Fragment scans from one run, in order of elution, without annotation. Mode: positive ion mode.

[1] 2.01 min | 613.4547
104.1073 ... 0.176
510.3549 ... 0.006
613.4548 ... 1.000

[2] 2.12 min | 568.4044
104.1056 ... 0.034
184.0734 ... 0.404
199.1339 ... 0.048
215.1272 ... 0.031
375.2378 ... 0.057
492.3443 ... 0.044
509.2701 ... 0.060
510.3550 ... 1.000
551.4210 ... 0.031
568.4082 ... 0.521

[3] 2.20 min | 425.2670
57.0742 ... 0.008
149.0214 ... 0.016
150.0247 ... 0.017
367.2001 ... 0.019
390.2743 ... 0.020
393.3136 ... 0.020
407.3587 ... 0.021
425.2650 ... 1.000

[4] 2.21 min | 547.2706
59.0620 ... 0.297
146.9791 ... 0.014
265.1122 ... 0.068
269.1380 ... 0.059
381.3344 ... 0.093
487.1031 ... 0.105
487.1436 ... 0.053
488.2840 ... 0.231
530.3923 ... 0.110
545.6402 ... 0.111
545.6913 ... 0.028
547.2688 ... 1.000

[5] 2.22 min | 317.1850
67.0572 ... 0.035
95.0864 ... 0.042
98.9750 ... 0.080
256.9582 ... 0.034
274.9810 ... 0.018
299.1860 ... 0.074
299.3179 ... 0.074
317.1864 ... 1.000

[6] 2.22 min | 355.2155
295.1940 ... 1.000
313.2043 ... 0.360
331.2152 ... 0.049
355.2166 ... 0.094

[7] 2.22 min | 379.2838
59.0664 ... 0.010
81.0699 ... 0.028
119.0868 ... 0.020
145.1030 ... 0.016
147.1211 ... 0.016
161.1318 ... 0.011
175.1553 ... 0.018
185.1293 ... 0.006
189.1256 ... 0.006
203.1801 ... 0.045
204.0843 ... 0.013
205.1604 ... 0.026
232.0780 ... 0.007
250.0887 ... 0.043
250.1055 ... 0.021
261.2042 ... 0.025
269.2308 ... 0.022
287.2391 ... 0.071
295.1989 ... 0.023
296.1982 ... 0.031
297.1942 ... 0.093
313.2050 ... 0.016
315.2050 ... 0.008
319.1868 ... 0.193
319.2508 ... 0.032
337.2114 ... 0.033
343.2181 ... 0.025
361.2882 ... 0.034
379.2842 ... 1.000

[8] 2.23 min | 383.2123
104.9935 ... 0.053
301.1422 ... 0.412
301.2110 ... 1.000
383.2143 ... 0.831

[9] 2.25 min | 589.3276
59.0621 ... 0.119
59.0725 ... 0.030
185.0810 ... 0.036
186.0840 ... 0.029
214.1115 ... 0.005
247.0948 ... 0.010
313.2774 ... 0.008
315.1461 ... 0.008
333.2114 ... 0.008
343.1660 ... 0.020
425.3250 ... 0.023
426.3385 ... 0.047
442.3262 ... 0.023
529.2436 ... 0.015
554.3705 ... 0.036
572.4056 ... 0.016
589.3274 ... 1.000

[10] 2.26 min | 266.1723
121.0266 ... 0.055
122.0309 ... 0.044
149.0231 ... 0.573
150.0255 ... 0.739
150.0836 ... 0.037
183.9510 ... 0.054
206.0904 ... 0.151
266.1730 ... 1.000

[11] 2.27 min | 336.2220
295.1934 ... 1.000
313.2050 ... 0.385
319.2975 ... 0.040
331.2133 ... 0.064

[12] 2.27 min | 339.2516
67.0560 ... 0.011
95.0847 ... 0.020
123.1153 ... 0.030
128.0506 ... 0.059
171.0244 ... 0.026
209.0751 ... 0.029
279.1929 ... 0.034
307.2581 ... 0.053
317.2011 ... 0.024
321.2747 ... 0.036
321.2854 ... 0.012
322.3039 ... 0.024
339.2480 ... 1.000

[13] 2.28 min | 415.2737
295.1944 ... 1.000
313.2052 ... 0.438
331.2143 ... 0.039
355.2155 ... 0.112
355.2526 ... 0.069
373.2234 ... 0.037

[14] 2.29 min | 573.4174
59.0642 ... 0.011
235.0597 ... 0.008
256.9692 ... 0.009
261.0428 ... 0.040
279.0526 ... 0.035
295.2053 ... 0.009
317.1872 ... 0.015
453.1821 ... 0.279
471.1807 ... 0.045
471.1935 ... 0.067
573.4175 ... 1.000

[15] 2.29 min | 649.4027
184.0713 ... 0.013
185.0788 ... 0.013
272.2657 ... 0.012
333.2085 ... 0.018
393.1875 ... 0.024
508.3836 ... 0.011
589.3907 ... 0.102
649.4056 ... 1.000

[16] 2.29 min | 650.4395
177.1132 ... 0.012
184.0725 ... 0.251
289.2478 ... 0.011
307.2631 ... 0.297
412.2044 ... 0.009
633.4578 ... 0.102
648.3644 ... 0.010
650.4385 ... 1.000

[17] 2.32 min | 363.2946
59.0602 ... 0.014
99.1201 ... 0.028
145.0949 ... 0.022
149.0257 ... 0.156
170.9958 ... 0.012
189.0009 ... 0.038
205.0820 ... 0.040
215.1784 ... 0.027
251.0442 ... 0.073
303.1905 ... 0.065
322.2692 ... 0.017
345.2089 ... 0.170
363.2944 ... 1.000

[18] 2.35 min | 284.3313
57.0743 ... 0.017
60.0845 ... 0.034
121.0291 ... 0.017
149.0233 ... 0.107
249.1826 ... 0.012
267.2017 ... 0.026
267.2304 ... 0.021
284.3308 ... 1.000

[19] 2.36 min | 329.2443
81.0733 ... 0.040
88.1078 ... 0.028
91.0537 ... 0.135
98.9848 ... 0.760
100.9862 ... 0.030
121.1038 ... 0.065
123.1148 ... 0.049
152.0614 ... 0.055
152.1198 ... 0.037
174.9919 ... 0.292
176.9876 ... 0.272
177.0000 ... 0.039
205.1848 ... 0.085
251.0045 ... 0.176
252.9974 ... 0.260
259.1665 ... 0.048
269.2078 ... 0.024
294.2112 ... 0.025
311.2391 ... 0.118
312.3006 ... 0.118
313.1436 ... 0.105
329.2420 ... 1.000

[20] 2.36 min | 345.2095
56.9667 ... 0.007
71.9530 ... 0.008
82.9823 ... 0.006
98.9841 ... 0.006
104.9917 ... 0.006
105.0027 ... 0.012
110.9758 ... 0.005
111.9808 ... 0.013
120.9960 ... 0.011
145.0387 ... 0.006
153.0210 ... 0.006
155.0318 ... 0.010
193.0520 ... 0.011
216.0340 ... 0.007
225.1189 ... 0.010
229.1055 ... 0.010
251.0451 ... 0.005
262.9810 ... 0.066
271.1715 ... 0.011
285.1656 ... 0.028
296.2615 ... 0.006
309.2190 ... 0.006
325.1834 ... 0.009
327.1964 ... 0.009
327.2538 ... 0.015
328.0800 ... 0.101
328.1046 ... 0.006
345.2097 ... 1.000

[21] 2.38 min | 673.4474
133.0866 ... 0.008
178.1152 ... 0.014
391.2608 ... 0.011
489.3503 ... 0.032
490.3593 ... 0.082
614.3510 ... 0.122
656.3403 ... 0.014
656.4993 ... 0.091
673.4413 ... 1.000

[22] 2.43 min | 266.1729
87.0435 ... 0.016
101.0553 ... 0.023
121.0304 ... 0.031
149.0228 ... 0.293
150.0272 ... 0.340
206.0901 ... 0.024
266.1721 ... 1.000

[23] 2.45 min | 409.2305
327.2267 ... 1.000
335.2522 ... 0.039
349.1999 ... 0.032
409.2296 ... 0.529

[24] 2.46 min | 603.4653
321.2098 ... 1.000
339.2200 ... 0.298
603.4662 ... 0.608

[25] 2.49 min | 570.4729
215.1265 ... 0.110
311.2930 ... 0.183
570.4726 ... 1.000

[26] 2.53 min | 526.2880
167.9780 ... 0.070
184.0709 ... 0.017
186.0813 ... 0.017
199.1333 ... 0.024
283.2596 ... 0.028
283.2892 ... 0.014
341.3039 ... 0.038
455.3822 ... 0.014
465.2351 ... 0.442
470.1203 ... 0.023
508.3755 ... 0.033
508.4005 ... 0.036
509.4002 ... 0.024
526.2864 ... 1.000

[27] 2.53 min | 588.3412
152.0094 ... 0.054
185.0774 ... 0.039
219.1729 ... 0.075
337.0308 ... 0.087
370.1810 ... 0.096
397.2946 ... 0.008
425.3251 ... 0.111
441.3183 ... 0.041
528.2972 ... 0.072
529.2643 ... 0.009
553.3727 ... 0.019
553.3943 ... 0.028
571.3715 ... 0.066
588.3398 ... 1.000

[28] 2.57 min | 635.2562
463.2984 ... 0.074
494.3907 ... 1.000
523.1703 ... 0.317
579.2300 ... 0.375
581.2330 ... 0.083
617.3909 ... 0.344

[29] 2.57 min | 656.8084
337.0242 ... 0.034
393.0872 ... 0.032
525.1807 ... 0.091
526.1845 ... 0.032
527.1861 ... 0.051
528.1873 ... 0.042
581.2425 ... 0.420
582.2468 ... 0.099
583.2501 ... 0.206
584.2529 ... 0.283
637.3064 ... 1.000
638.3110 ... 0.216
639.3130 ... 0.346
640.3145 ... 0.816
654.3318 ... 0.118
656.8088 ... 0.188

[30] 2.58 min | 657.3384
525.1812 ... 0.032
526.1852 ... 0.036
527.1876 ... 0.055
528.1881 ... 0.081
581.2429 ... 0.113
582.2446 ... 0.091
583.2466 ... 0.166
584.2523 ... 0.417
637.3054 ... 0.235
638.3094 ... 0.248
639.3120 ... 0.065
640.3156 ... 1.000
654.3364 ... 0.035

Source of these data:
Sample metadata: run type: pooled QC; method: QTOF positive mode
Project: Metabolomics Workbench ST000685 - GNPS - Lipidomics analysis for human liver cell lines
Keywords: Metabolomics Workbench, ST000685, MS analysis
Accession: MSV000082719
